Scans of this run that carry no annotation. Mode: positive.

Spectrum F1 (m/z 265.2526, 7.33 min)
111.1255: 321 / 135.1160: 134 / 180.1745: 271 /
181.1498: 292 / 193.0841: 256 / 203.9910: 249 /
221.1768: 314 / 238.9680: 332 / 247.2430: 516 /
265.2490: 1000

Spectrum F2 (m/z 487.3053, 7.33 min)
151.0663: 64 / 204.0671: 59 / 210.0901: 66 /
239.1136: 66 / 375.2155: 55 / 427.1891: 78 /
485.1176: 71 / 485.2878: 87 / 485.4866: 71 /
487.3030: 1000

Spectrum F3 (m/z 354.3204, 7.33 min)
85.0449: 154 / 91.0579: 156 / 149.1308: 117 /
175.1533: 127 / 184.0672: 117 / 239.2073: 117 /
313.2924: 251 / 331.3023: 677 / 332.3054: 220 /
354.3164: 1000

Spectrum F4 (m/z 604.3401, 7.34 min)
108.0537: 374 / 197.0317: 326 / 200.0423: 409 /
277.2187: 391 / 304.2610: 1000 / 347.1458: 361 /
376.3175: 330 / 418.1377: 348 / 601.4036: 687 /
602.3841: 600

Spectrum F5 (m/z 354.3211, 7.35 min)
105.0169: 178 / 121.1038: 199 / 167.1394: 173 /
175.1399: 178 / 219.0202: 178 / 313.2805: 186 /
319.2986: 437 / 320.2952: 209 / 331.2999: 780 /
354.3181: 1000

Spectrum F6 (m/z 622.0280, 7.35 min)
119.9588: 100 / 223.9329: 106 / 266.9721: 102 /
311.9423: 113 / 339.2916: 145 / 370.9694: 96 /
415.9717: 88 / 539.9965: 145 / 619.4741: 112 /
622.0293: 1000

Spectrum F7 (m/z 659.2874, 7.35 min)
219.1762: 120 / 241.0780: 148 / 311.1312: 136 /
363.2192: 100 / 396.2784: 97 / 473.2351: 104 /
519.3262: 96 / 556.3248: 100 / 654.4678: 222 /
659.2840: 1000

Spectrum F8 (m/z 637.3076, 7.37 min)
197.1391: 54 / 270.1022: 62 / 337.0284: 189 /
436.2348: 66 / 441.2272: 59 / 460.0099: 56 /
525.1812: 227 / 581.2417: 349 / 582.2462: 152 /
637.3101: 1000

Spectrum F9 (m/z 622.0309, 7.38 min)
95.0870: 103 / 175.1305: 89 / 245.9302: 84 /
273.0741: 92 / 393.9835: 99 / 415.9714: 88 /
475.9853: 98 / 540.9912: 98 / 620.3838: 99 /
622.0299: 1000

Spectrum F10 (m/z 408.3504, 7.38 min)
89.0591: 181 / 184.0725: 1000 / 228.1227: 169 /
247.0260: 171 / 264.2243: 173 / 264.2664: 763 /
265.2705: 252 / 276.1094: 242 / 361.2757: 276 /
391.3448: 195

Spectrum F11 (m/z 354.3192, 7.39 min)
97.1070: 109 / 243.2021: 128 / 313.2818: 96 /
314.1806: 159 / 331.3041: 1000 / 332.3008: 171 /
335.2921: 92 / 336.2969: 170 / 350.3217: 94 /
354.3201: 792

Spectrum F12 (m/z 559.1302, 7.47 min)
223.0608: 81 / 225.0626: 42 / 287.0056: 37 /
297.0820: 43 / 357.0768: 58 / 372.0978: 60 /
373.1001: 41 / 557.2779: 35 / 557.3524: 43 /
559.1325: 1000

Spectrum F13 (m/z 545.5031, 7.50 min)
123.1151: 239 / 137.1314: 90 / 158.0345: 99 /
307.3141: 112 / 470.3999: 196 / 472.3974: 122 /
520.9688: 105 / 543.4108: 104 / 543.4868: 619 /
545.5014: 1000

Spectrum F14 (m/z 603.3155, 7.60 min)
126.0669: 618 / 151.1461: 519 / 266.1094: 537 /
277.1388: 475 / 285.1543: 445 / 513.8174: 463 /
519.2552: 636 / 601.3644: 815 / 601.4828: 741 /
603.3140: 1000

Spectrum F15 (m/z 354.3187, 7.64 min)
78.9818: 147 / 97.1158: 231 / 109.0985: 274 /
124.1239: 141 / 150.1342: 138 / 189.1639: 158 /
313.2923: 225 / 331.2963: 1000 / 332.2993: 204 /
354.3193: 941

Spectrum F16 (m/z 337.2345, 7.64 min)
135.1168: 36 / 165.0881: 45 / 189.1666: 34 /
192.0315: 34 / 261.2575: 43 / 296.0273: 38 /
297.2832: 52 / 299.2815: 35 / 308.9286: 34 /
337.2339: 1000

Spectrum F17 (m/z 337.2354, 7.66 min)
107.0839: 120 / 111.1178: 99 / 112.1150: 122 /
151.0703: 154 / 166.9789: 133 / 182.1500: 117 /
221.1186: 128 / 315.9368: 193 / 333.9218: 99 /
337.2307: 1000

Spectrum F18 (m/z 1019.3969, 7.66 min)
306.9960: 25 / 334.9973: 24 / 521.1905: 1000 /
522.1937: 278 / 523.1902: 118 / 524.1906: 26

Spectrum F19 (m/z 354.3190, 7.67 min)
85.0505: 111 / 97.0994: 100 / 101.0391: 152 /
147.0822: 139 / 180.0707: 142 / 295.2978: 177 /
317.3165: 140 / 331.2991: 569 / 332.3074: 264 /
354.3189: 1000

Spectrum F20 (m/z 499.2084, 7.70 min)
187.0197: 445 / 227.0386: 167 / 227.1175: 141 /
288.0171: 321 / 304.0128: 1000 / 306.0124: 170 /
313.0111: 202 / 331.0190: 257 / 472.1973: 226 /
481.3561: 143

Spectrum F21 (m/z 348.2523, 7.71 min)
109.0989: 110 / 124.0445: 89 / 180.0642: 1000 /
181.0668: 134 / 262.2226: 149 / 267.1567: 95 /
304.8305: 76 / 306.2757: 558 / 307.2695: 98 /
346.3470: 110

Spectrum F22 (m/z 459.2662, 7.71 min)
214.0009: 49 / 259.0122: 73 / 291.0783: 505 /
292.0871: 103 / 347.1410: 196 / 348.1398: 51 /
403.2014: 779 / 404.2077: 220 / 405.2025: 54 /
459.2656: 1000

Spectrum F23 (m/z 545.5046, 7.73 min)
123.1188: 87 / 271.1705: 55 / 406.3693: 61 /
472.4109: 68 / 473.4148: 41 / 529.3866: 120 /
530.4078: 36 / 543.3578: 29 / 543.4846: 121 /
545.5027: 1000

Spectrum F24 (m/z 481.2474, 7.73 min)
150.0620: 92 / 153.0829: 103 / 283.0300: 145 /
318.1222: 89 / 355.2423: 100 / 362.2762: 119 /
411.2768: 134 / 456.3073: 88 / 479.3692: 100 /
481.2476: 1000

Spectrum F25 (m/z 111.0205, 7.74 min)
100.0103: 1000 / 111.0192: 934

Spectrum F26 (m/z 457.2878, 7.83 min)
111.1136: 126 / 215.0663: 132 / 289.0995: 355 /
345.1575: 435 / 346.1716: 129 / 401.2256: 1000 /
442.2631: 132 / 455.2793: 966 / 455.3341: 139 /
457.2886: 773

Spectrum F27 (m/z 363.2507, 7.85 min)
95.0843: 96 / 123.0422: 122 / 149.0214: 171 /
176.0578: 92 / 190.8991: 85 / 232.1396: 86 /
274.1671: 86 / 361.2274: 125 / 361.3122: 148 /
363.2540: 1000

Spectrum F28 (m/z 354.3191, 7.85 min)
171.1523: 108 / 177.0964: 113 / 217.0009: 107 /
249.1940: 114 / 311.2743: 108 / 313.3036: 184 /
331.3030: 1000 / 332.3105: 246 / 334.1809: 110 /
354.3221: 670

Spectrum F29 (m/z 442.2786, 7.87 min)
105.0734: 21 / 122.1003: 17 / 135.1126: 27 /
151.0193: 79 / 167.0189: 109 / 184.0434: 67 /
404.2628: 17 / 405.3697: 22 / 422.2706: 43 /
442.2782: 1000

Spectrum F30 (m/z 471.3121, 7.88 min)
101.0694: 59 / 120.9966: 63 / 213.1295: 71 /
219.9556: 66 / 241.2214: 69 / 289.1987: 83 /
361.1577: 66 / 409.9884: 60 / 411.3305: 63 /
471.3078: 1000

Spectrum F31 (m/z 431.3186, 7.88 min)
102.9869: 258 / 111.0342: 187 / 120.9970: 1000 /
125.1274: 284 / 139.0030: 231 / 159.0500: 175 /
226.1727: 173 / 229.0301: 189 / 307.1934: 431 /
429.3319: 193

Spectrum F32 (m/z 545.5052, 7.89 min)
123.1158: 104 / 183.1721: 45 / 207.1008: 70 /
255.1925: 82 / 472.4155: 211 / 473.4203: 62 /
474.4349: 69 / 529.3931: 155 / 530.3948: 50 /
545.5022: 1000

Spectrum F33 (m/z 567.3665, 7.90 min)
111.0798: 47 / 277.1762: 560 / 278.1773: 58 /
279.1933: 140 / 327.1596: 407 / 328.1638: 79 /
329.1693: 89 / 493.1887: 49 / 565.3412: 74 /
567.3691: 1000

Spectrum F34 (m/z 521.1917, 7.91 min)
151.1562: 21 / 278.0959: 28 / 279.1013: 25 /
307.0183: 27 / 334.9926: 59 / 415.2469: 22 /
519.3123: 38 / 519.3658: 44 / 519.4872: 49 /
521.1912: 1000

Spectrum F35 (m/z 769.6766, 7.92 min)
164.9864: 165 / 179.0001: 325 / 180.9858: 81 /
194.9951: 200 / 196.9698: 105 / 210.9925: 81 /
229.0019: 151 / 281.1039: 81 / 522.2108: 72 /
769.6757: 1000

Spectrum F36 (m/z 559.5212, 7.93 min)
193.0147: 246 / 256.0106: 103 / 260.0246: 160 /
304.0040: 172 / 306.0116: 127 / 331.0196: 180 /
458.3133: 93 / 486.4193: 127 / 499.2113: 338 /
559.5156: 1000

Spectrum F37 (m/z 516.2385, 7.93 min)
187.0233: 186 / 260.0211: 182 / 288.0165: 350 /
304.0151: 1000 / 305.0148: 184 / 306.0017: 174 /
331.0240: 428 / 332.0243: 196 / 499.2096: 416 /
500.2202: 188

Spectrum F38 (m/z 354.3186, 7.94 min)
97.1000: 114 / 99.0613: 216 / 121.1046: 131 /
131.0699: 114 / 135.0799: 117 / 169.1369: 125 /
295.2781: 157 / 313.2928: 305 / 331.3014: 1000 /
354.3176: 810

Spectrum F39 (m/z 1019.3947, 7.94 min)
334.9874: 43 / 519.3226: 39 / 521.1902: 1000 /
522.1493: 25 / 522.1937: 231 / 523.1873: 101

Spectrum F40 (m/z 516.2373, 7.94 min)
195.1387: 983 / 196.1379: 321 / 260.0219: 332 /
304.0096: 1000 / 329.1364: 276 / 331.0205: 898 /
347.1523: 487 / 499.2042: 456 / 500.2036: 433 /
500.2283: 426

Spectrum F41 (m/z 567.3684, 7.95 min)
123.1164: 68 / 193.0275: 61 / 277.1777: 698 /
278.1798: 175 / 313.1920: 58 / 327.1554: 486 /
328.1808: 61 / 565.3453: 84 / 565.5029: 71 /
567.3653: 1000

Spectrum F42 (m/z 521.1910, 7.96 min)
158.1634: 60 / 248.1310: 79 / 256.1584: 57 /
329.0365: 65 / 462.2579: 79 / 483.3873: 68 /
519.3077: 108 / 519.3370: 96 / 519.5009: 105 /
521.1920: 1000

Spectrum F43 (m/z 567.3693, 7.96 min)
277.1771: 549 / 278.1832: 120 / 279.1960: 281 /
327.1564: 254 / 329.1764: 142 / 379.2177: 148 /
380.2179: 127 / 381.2151: 114 / 565.3560: 168 /
567.3688: 1000

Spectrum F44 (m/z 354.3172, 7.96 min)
99.0631: 212 / 101.0435: 199 / 147.0778: 118 /
191.1105: 138 / 207.2117: 125 / 231.2213: 96 /
313.2937: 211 / 331.3042: 780 / 332.3129: 155 /
354.3197: 1000

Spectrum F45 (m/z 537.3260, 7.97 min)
97.0966: 881 / 99.0807: 711 / 173.0939: 570 /
183.0944: 496 / 196.0963: 756 / 341.3185: 741 /
363.1630: 1000 / 367.2634: 630 / 373.2789: 570 /
461.4288: 504

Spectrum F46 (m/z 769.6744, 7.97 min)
179.0025: 161 / 192.9812: 46 / 194.9972: 150 /
195.9963: 76 / 210.9914: 58 / 213.0059: 62 /
228.9966: 63 / 249.0831: 46 / 371.2997: 50 /
769.6728: 1000

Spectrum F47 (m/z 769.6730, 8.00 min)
164.9825: 104 / 178.9979: 124 / 179.9962: 68 /
194.9981: 180 / 195.9934: 47 / 213.0055: 149 /
214.9875: 55 / 229.0044: 82 / 283.0760: 47 /
769.6724: 1000

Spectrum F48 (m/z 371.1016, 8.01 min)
105.0656: 250 / 153.0543: 195 / 250.9668: 204 /
267.0067: 233 / 354.3325: 316 / 355.0714: 1000 /
368.4495: 181 / 369.3125: 261 / 369.4288: 448 /
371.0970: 701

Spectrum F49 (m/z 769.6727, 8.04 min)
164.9813: 136 / 178.9982: 242 / 180.0010: 93 /
194.9965: 149 / 195.9953: 71 / 210.9905: 96 /
213.0082: 142 / 435.2744: 61 / 537.3140: 66 /
769.6723: 1000

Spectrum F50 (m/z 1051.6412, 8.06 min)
312.1767: 45 / 463.6741: 24 / 522.3873: 26 /
535.3093: 132 / 537.3093: 1000 / 538.3154: 226 /
539.3270: 55 / 543.4263: 27 / 578.3246: 26 /
1051.6401: 124

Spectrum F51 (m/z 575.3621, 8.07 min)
291.0768: 159 / 347.1381: 175 / 403.2020: 203 /
459.2688: 205 / 460.2703: 154 / 500.4418: 183 /
515.3305: 436 / 516.3316: 168 / 537.3092: 1000 /
573.5345: 465

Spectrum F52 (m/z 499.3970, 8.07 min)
120.9975: 718 / 156.1486: 444 / 167.1826: 373 /
201.1494: 1000 / 289.1801: 495 / 481.3917: 916 /
482.3861: 320 / 497.2936: 563 / 497.3336: 663 /
497.3824: 589

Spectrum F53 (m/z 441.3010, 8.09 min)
95.0855: 39 / 225.1532: 66 / 271.1573: 40 /
272.1535: 56 / 399.2860: 56 / 401.3111: 65 /
416.3213: 51 / 439.3236: 121 / 439.3792: 47 /
441.2983: 1000

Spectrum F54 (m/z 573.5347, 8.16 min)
123.1181: 219 / 160.0881: 42 / 435.4018: 47 /
498.4261: 70 / 500.4482: 100 / 501.4383: 47 /
502.4595: 49 / 571.3627: 80 / 571.5250: 134 /
573.5361: 1000

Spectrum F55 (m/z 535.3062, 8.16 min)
246.1244: 190 / 471.3443: 524 / 472.3349: 237 /
473.3287: 265 / 492.8181: 159 / 517.4952: 168 /
532.3445: 204 / 533.3872: 298 / 533.4143: 201 /
535.3033: 1000

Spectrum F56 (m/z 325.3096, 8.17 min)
111.1205: 241 / 172.9939: 290 / 243.8879: 355 /
257.2499: 431 / 265.2486: 259 / 285.2339: 252 /
285.2790: 307 / 289.3089: 286 / 307.3062: 293 /
325.3068: 1000

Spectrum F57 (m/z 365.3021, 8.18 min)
122.1077: 134 / 135.1161: 145 / 194.9618: 201 /
236.2225: 176 / 238.7828: 129 / 259.1684: 161 /
328.2719: 143 / 345.3079: 195 / 347.3420: 110 /
365.3007: 1000

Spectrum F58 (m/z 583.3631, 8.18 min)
108.0886: 281 / 111.1166: 207 / 123.1202: 286 /
193.0149: 297 / 343.1582: 233 / 371.3267: 230 /
379.2132: 281 / 446.3997: 223 / 581.3854: 223 /
583.3625: 1000

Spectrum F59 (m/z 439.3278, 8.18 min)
150.0215: 512 / 215.0114: 451 / 223.1624: 438 /
256.1728: 636 / 313.2137: 537 / 329.1803: 444 /
359.3754: 432 / 368.6570: 642 / 437.2716: 1000 /
437.3067: 957

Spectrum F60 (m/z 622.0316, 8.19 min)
159.1105: 47 / 269.9663: 60 / 352.9436: 44 /
394.2935: 52 / 433.2798: 53 / 477.9897: 66 /
540.0089: 119 / 619.4435: 59 / 620.4612: 83 /
622.0307: 1000

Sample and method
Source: Homo sapiens
Mass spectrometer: maXis
Run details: extract: methanol-water (4:1); material: saliva; clinical group: healthy, caries free; method: C18 reverse phase, ESI positive, maXis; dentition stage: Mixed
Project: Children Saliva
Keywords: Saliva Childhood Caries Health
